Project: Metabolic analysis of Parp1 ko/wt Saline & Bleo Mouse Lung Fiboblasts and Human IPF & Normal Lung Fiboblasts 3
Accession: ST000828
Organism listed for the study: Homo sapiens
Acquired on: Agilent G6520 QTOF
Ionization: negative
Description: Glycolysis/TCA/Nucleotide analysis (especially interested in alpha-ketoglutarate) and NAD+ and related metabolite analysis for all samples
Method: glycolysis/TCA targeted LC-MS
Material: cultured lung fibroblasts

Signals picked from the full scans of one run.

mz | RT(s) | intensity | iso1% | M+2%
503.273 | 965 | 5.5e2 | - | -
259.018 | 966 | 7.8e2 | - | -
235.177 | 966 | 6.7e2 | - | -
196.903 | 966 | 6.4e2 | - | -
909.056 | 966 | 5.6e2 | - | -
513.294 | 967 | 8.1e2 | - | -
158.082 | 967 | 7.6e2 | - | -
155.945 | 968 | 5.4e2 | - | -
364.889 | 969 | 8.6e2 | - | -
940.001 | 969 | 5.9e2 | - | -
388.128 | 969 | 5.1e2 | - | -
661.370 | 970 | 5.9e2 | - | -
332.909 | 971 | 5.2e2 | - | -
339.036 | 972 | 7.3e2 | - | -
417.071 | 972 | 5.3e2 | - | -
447.261 | 972 | 5.3e2 | - | -
423.089 | 972 | 5.2e2 | - | -
263.049 | 974 | 9.6e2 | - | -
250.977 | 974 | 8.5e2 | - | -
279.233 | 974 | 5.6e2 | - | -
195.809 | 975 | 8.0e2 | - | -
489.274 | 975 | 6.2e2 | - | -
132.995 | 975 | 5.0e2 | - | -
248.042 | 976 | 7.5e2 | - | -
488.959 | 976 | 6.0e2 | - | -
227.202 | 977 | 1.0e3 | - | -
259.022 | 977 | 7.4e2 | - | -
235.178 | 977 | 6.0e2 | - | -
171.101 | 978 | 9.3e2 | - | -
208.070 | 978 | 9.0e2 | - | -
263.053 | 978 | 7.4e2 | - | -
176.987 | 979 | 5.2e2 | - | -
257.922 | 979 | 5.0e2 | - | -
470.254 | 980 | 9.4e2 | - | -
129.091 | 980 | 9.3e2 | - | -
177.037 | 980 | 7.4e2 | - | -
159.842 | 980 | 5.6e2 | - | -
299.005 | 980 | 5.5e2 | - | -
250.036 | 980 | 5.4e2 | - | -
327.011 | 980 | 5.3e2 | - | -
339.029 | 982 | 6.5e2 | - | -
379.218 | 982 | 6.3e2 | - | -
438.959 | 983 | 4.9e2 | - | -
227.200 | 984 | 9.4e2 | - | -
339.033 | 984 | 6.8e2 | - | -
513.299 | 984 | 4.9e2 | - | -
250.981 | 985 | 8.1e2 | - | -
314.906 | 985 | 6.2e2 | - | -
259.019 | 986 | 8.6e2 | - | -
989.011 | 986 | 5.2e2 | - | -
223.021 | 986 | 5.2e2 | - | -
982.610 | 986 | 5.1e2 | - | -
176.892 | 986 | 5.1e2 | - | -
171.137 | 987 | 1.1e3 | - | -
174.986 | 987 | 7.3e2 | - | -
497.168 | 987 | 7.1e2 | - | -
192.957 | 987 | 5.9e2 | - | -
661.364 | 987 | 5.8e2 | - | -
271.082 | 987 | 5.8e2 | - | -
345.088 | 988 | 7.4e2 | - | -
287.910 | 988 | 7.3e2 | - | -
332.914 | 990 | 8.6e2 | - | -
208.071 | 990 | 7.9e2 | - | -
197.806 | 990 | 7.1e2 | - | -
270.935 | 990 | 6.8e2 | - | -
234.922 | 991 | 9.5e2 | - | -
212.925 | 991 | 5.7e2 | - | -
345.191 | 992 | 8.7e2 | - | -
315.180 | 992 | 6.8e2 | - | -
388.969 | 992 | 5.4e2 | - | -
1007.983 | 992 | 5.0e2 | - | -
472.248 | 992 | 5.0e2 | - | -
160.840 | 993 | 6.8e2 | - | -
417.067 | 993 | 5.6e2 | - | -
227.202 | 994 | 7.4e2 | - | -
311.168 | 994 | 5.0e2 | - | -
292.894 | 995 | 6.7e2 | - | -
488.282 | 995 | 6.0e2 | - | -
196.906 | 995 | 5.0e2 | - | -
116.072 | 995 | 5.0e2 | - | -
285.101 | 997 | 1.0e3 | - | -
364.888 | 997 | 8.3e2 | - | -
270.939 | 997 | 7.4e2 | - | -
219.842 | 997 | 5.6e2 | - | -
263.053 | 998 | 7.4e2 | - | -
269.246 | 999 | 6.5e2 | - | -
212.928 | 999 | 4.9e2 | - | -
253.220 | 1000 | 6.3e2 | - | -
132.899 | 1000 | 5.2e2 | - | -
287.912 | 1001 | 7.6e2 | - | -
329.026 | 1001 | 7.4e2 | - | -
272.885 | 1001 | 7.3e2 | - | -
116.927 | 1001 | 6.5e2 | - | -
489.274 | 1001 | 5.9e2 | - | -
347.094 | 1001 | 4.9e2 | - | -
515.285 | 1002 | 5.9e2 | - | -
345.092 | 1002 | 5.8e2 | - | -
332.922 | 1002 | 5.3e2 | - | -
270.934 | 1005 | 7.5e2 | - | -
939.998 | 1005 | 6.1e2 | - | -
255.821 | 1006 | 8.3e2 | - | -
433.292 | 1006 | 6.2e2 | - | -
162.838 | 1006 | 5.2e2 | - | -
279.073 | 1007 | 6.3e2 | - | -
130.049 | 1007 | 5.6e2 | - | -
336.897 | 1008 | 1.0e3 | - | -
882.016 | 1008 | 5.9e2 | - | -
310.901 | 1009 | 6.2e2 | - | -
288.965 | 1010 | 8.4e2 | - | -
223.023 | 1010 | 6.3e2 | - | -
281.247 | 1011 | 9.7e2 | - | -
305.022 | 1011 | 8.6e2 | - | -
728.991 | 1011 | 8.2e2 | - | -
177.039 | 1011 | 8.1e2 | - | -
292.893 | 1011 | 6.5e2 | - | -
314.909 | 1011 | 5.0e2 | - | -
257.819 | 1012 | 7.4e2 | - | -
235.180 | 1012 | 7.1e2 | - | -
195.906 | 1012 | 5.1e2 | - | -
287.912 | 1013 | 7.0e2 | - | -
332.916 | 1013 | 6.0e2 | - | -
327.014 | 1013 | 5.1e2 | - | -
173.957 | 1014 | 1.1e3 | - | -
147.030 | 1014 | 6.6e2 | - | -
135.029 | 1014 | 6.1e2 | - | -
661.366 | 1014 | 5.1e2 | 47 | -
173.081 | 1015 | 8.7e2 | - | -
115.004 | 1015 | 6.2e2 | - | -
156.946 | 1015 | 5.5e2 | - | -
171.135 | 1016 | 7.1e2 | - | -
325.020 | 1017 | 9.0e2 | - | -
314.913 | 1018 | 7.3e2 | - | -
311.905 | 1018 | 4.9e2 | - | -
299.008 | 1019 | 6.8e2 | - | -
709.939 | 1019 | 6.8e2 | - | -
208.070 | 1019 | 6.4e2 | - | -
444.239 | 1019 | 5.7e2 | - | -
116.970 | 1020 | 9.8e2 | - | -
581.954 | 1020 | 8.1e2 | - | -
253.216 | 1020 | 7.6e2 | - | -
503.272 | 1020 | 7.0e2 | - | -
269.248 | 1020 | 5.7e2 | - | -
199.167 | 1020 | 5.4e2 | - | -
1007.999 | 1020 | 5.4e2 | - | -
1034.995 | 1020 | 5.0e2 | - | -
909.052 | 1020 | 4.9e2 | - | -
162.836 | 1021 | 6.1e2 | - | -
345.084 | 1021 | 5.0e2 | - | -
258.037 | 1022 | 7.2e2 | - | -
263.051 | 1022 | 6.8e2 | - | -
347.002 | 1022 | 5.5e2 | - | -
219.844 | 1023 | 5.1e2 | - | -
513.299 | 1024 | 5.8e2 | - | -
227.200 | 1026 | 1.1e3 | - | -
191.021 | 1027 | 8.1e2 | - | -
248.044 | 1027 | 7.0e2 | - | -
417.076 | 1027 | 6.0e2 | - | -
259.918 | 1027 | 5.8e2 | - | -
661.362 | 1027 | 5.7e2 | - | -
138.974 | 1028 | 9.0e2 | - | -
357.091 | 1028 | 5.9e2 | - | -
196.903 | 1029 | 5.7e2 | - | -
155.947 | 1029 | 5.7e2 | - | -
332.940 | 1029 | 5.2e2 | - | -
336.996 | 1031 | 6.4e2 | - | -
316.979 | 1031 | 5.2e2 | - | -
96.967 | 1032 | 1.0e3 | - | -
195.031 | 1032 | 8.1e2 | - | -
191.018 | 1032 | 6.9e2 | - | -
176.982 | 1032 | 6.1e2 | - | -
257.815 | 1032 | 5.7e2 | - | -
116.973 | 1033 | 7.7e2 | - | -
198.994 | 1033 | 7.1e2 | - | -
290.942 | 1033 | 5.9e2 | - | -
488.281 | 1033 | 5.2e2 | - | -
1007.992 | 1034 | 5.8e2 | - | -
177.036 | 1035 | 6.4e2 | - | -
348.910 | 1035 | 6.3e2 | - | -
198.954 | 1036 | 1.1e3 | - | -
227.202 | 1036 | 1.1e3 | - | -
366.922 | 1036 | 9.5e2 | - | -
208.069 | 1036 | 8.4e2 | - | -
233.925 | 1037 | 7.4e2 | - | -
130.087 | 1037 | 7.0e2 | - | -
192.955 | 1037 | 5.6e2 | - | -
176.895 | 1039 | 7.0e2 | - | -
339.027 | 1039 | 6.1e2 | - | -
195.036 | 1039 | 6.0e2 | - | -
1080.013 | 1039 | 5.5e2 | - | -
171.137 | 1040 | 1.1e3 | - | -
503.277 | 1040 | 5.3e2 | - | -
259.919 | 1040 | 5.2e2 | - | -
856.979 | 1041 | 9.0e2 | - | -
253.218 | 1043 | 6.7e2 | - | -
305.029 | 1043 | 6.0e2 | - | -
248.046 | 1044 | 9.5e2 | - | -
299.006 | 1045 | 7.1e2 | - | -
310.899 | 1045 | 6.7e2 | - | -
196.905 | 1045 | 5.3e2 | - | -
345.091 | 1046 | 6.0e2 | - | -
